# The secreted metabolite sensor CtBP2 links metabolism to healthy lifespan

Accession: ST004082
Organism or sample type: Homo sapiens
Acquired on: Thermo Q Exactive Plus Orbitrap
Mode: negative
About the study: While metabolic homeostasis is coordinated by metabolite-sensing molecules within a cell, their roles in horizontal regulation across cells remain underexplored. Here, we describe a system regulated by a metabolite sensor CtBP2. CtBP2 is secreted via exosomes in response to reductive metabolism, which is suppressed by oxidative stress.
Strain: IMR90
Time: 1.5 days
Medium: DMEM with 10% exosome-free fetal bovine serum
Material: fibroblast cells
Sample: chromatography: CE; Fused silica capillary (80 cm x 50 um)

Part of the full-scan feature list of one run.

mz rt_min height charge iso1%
208.962 12.94 9.4e3 - -
110.985 12.96 2.1e4 - -
308.978 12.96 9.1e3 - -
404.915 12.96 5.5e3 - -
94.980 12.96 5.2e4 - -
306.939 12.96 8.0e3 - -
211.001 12.97 6.1e3 - -
108.996 12.99 3.7e4 - -
181.072 13.01 3.7e4 - -
275.017 13.01 8.5e3 - -
290.967 13.02 1.2e4 - -
73.029 13.06 1.2e4 - -
94.980 13.07 5.3e4 - -
254.913 13.07 6.4e3 - -
174.947 13.08 3.4e4 - -
75.561 13.10 1.8e4 - -
98.974 13.10 8.7e3 - -
94.980 13.12 4.8e4 - -
176.936 13.12 4.4e4 - -
181.071 13.14 3.8e4 - -
76.970 13.15 1.8e4 - -
96.960 13.16 9.8e3 - -
94.980 13.18 4.8e4 - -
176.936 13.20 4.8e4 - -
80.963 13.21 7.2e3 - -
158.925 13.22 1.4e4 - -
176.936 13.24 3.8e4 - -
94.980 13.28 4.9e4 - -
75.561 13.28 1.9e4 - -
166.066 13.33 5.0e3 - -
108.996 13.35 4.3e4 - -
352.890 13.35 5.9e3 - -
414.845 13.38 8.3e3 - -
154.947 13.40 5.2e3 - -
572.789 13.41 4.9e3 - -
76.970 13.41 1.9e4 - -
75.561 13.41 1.8e4 - -
176.936 13.43 4.3e4 - -
94.980 13.46 5.9e4 - -
181.071 13.46 3.5e4 - -
